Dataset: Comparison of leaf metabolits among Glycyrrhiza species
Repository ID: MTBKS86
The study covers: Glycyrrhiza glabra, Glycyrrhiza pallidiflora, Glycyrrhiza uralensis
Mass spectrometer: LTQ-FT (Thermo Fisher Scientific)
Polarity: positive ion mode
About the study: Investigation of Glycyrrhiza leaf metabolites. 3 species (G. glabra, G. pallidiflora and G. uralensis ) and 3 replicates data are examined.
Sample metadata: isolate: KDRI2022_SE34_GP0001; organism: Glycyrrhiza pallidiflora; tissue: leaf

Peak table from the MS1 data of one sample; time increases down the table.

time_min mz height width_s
12.33 235.181 6.7e4 31
12.33 379.039 2.1e4 28
12.41 308.001 4.0e4 10
12.44 627.175 6.0e4 10
12.44 314.091 4.9e4 10
12.56 377.042 2.6e4 15
12.64 235.180 6.0e4 19
12.76 308.001 4.8e4 54
12.76 377.042 2.8e4 7
12.79 709.180 6.4e4 22
12.79 704.225 5.4e4 22
12.90 377.042 2.4e4 7
12.93 664.230 3.6e4 19
12.93 669.185 2.9e4 26
12.96 235.181 5.5e4 7
13.07 235.181 5.7e4 7
13.16 275.110 3.4e4 19
13.19 383.145 2.3e4 7
13.25 649.219 9.9e4 11
13.25 671.171 2.6e4 11
13.25 666.216 2.0e4 11
13.32 380.032 4.7e4 37
13.32 383.145 3.7e4 11
13.32 378.026 2.9e4 449
13.32 379.039 1.9e4 30
13.34 363.126 7.6e4 21
13.34 235.181 6.8e4 63
13.34 358.171 3.6e4 13
13.37 309.999 3.5e4 7
13.48 380.032 3.9e4 11
13.51 275.110 6.8e4 11
13.51 275.105 2.5e4 11
13.53 309.999 3.0e4 7
13.53 270.155 2.9e4 7
13.53 321.099 2.7e4 7
13.53 527.231 2.1e4 9
13.55 363.127 3.4e4 6
13.55 641.191 3.0e4 9
13.58 284.099 3.7e4 9
13.58 671.201 3.1e4 8
13.58 377.042 2.6e4 9
13.58 666.245 2.4e4 8
13.58 649.219 2.4e4 8
13.64 348.129 3.9e4 14
13.66 380.032 4.3e4 22
13.66 377.042 3.1e4 10
13.66 297.094 2.1e4 10
13.74 383.145 9.5e4 7
13.74 703.264 5.5e4 7
13.74 363.117 4.4e4 10
13.74 358.162 2.4e4 10
13.77 348.129 4.4e4 19
13.77 364.129 2.9e4 8
13.77 383.135 2.1e4 10
13.77 358.168 2.0e4 10
13.91 282.155 4.3e4 12
13.91 287.110 4.2e4 13
13.91 309.998 3.3e4 11
14.02 380.032 4.4e4 27
14.02 309.998 4.3e4 20
14.02 235.178 3.2e4 72
14.02 379.039 2.4e4 20
14.02 798.289 2.1e4 30
14.02 781.262 1.9e4 32
14.05 235.181 6.7e4 30
14.05 803.244 3.1e4 25
14.13 319.136 4.3e4 12
14.19 348.129 7.6e4 13
14.19 353.084 5.9e4 12
14.30 235.181 6.6e4 25
14.39 235.181 5.9e4 7
14.41 801.229 3.3e4 51
14.41 377.042 2.4e4 10
14.41 796.273 2.3e4 53
14.44 380.032 3.9e4 12
14.44 379.039 2.0e4 19
14.47 325.140 2.6e4 7
14.50 377.042 2.4e4 12
14.53 803.244 2.8e4 14
14.53 798.289 2.5e4 12
14.53 781.262 2.1e4 10
14.61 379.039 2.2e4 12
14.64 319.137 1.9e4 12
14.70 235.181 6.9e4 58
14.73 380.032 4.3e4 22
14.76 377.042 3.0e4 36
14.78 319.136 4.8e4 14
14.78 314.181 2.2e4 12
14.84 611.140 4.5e4 41
14.93 379.039 2.3e4 36
15.01 380.032 4.1e4 9
15.04 235.181 6.0e4 7
15.16 235.181 5.9e4 7
15.38 377.042 2.9e4 10
15.38 287.110 2.7e4 12
15.41 379.039 2.3e4 8
15.44 611.140 1.0e5 13
15.44 633.122 2.8e4 12
15.49 1125.685 1.8e4 512
15.52 289.126 2.5e4 13
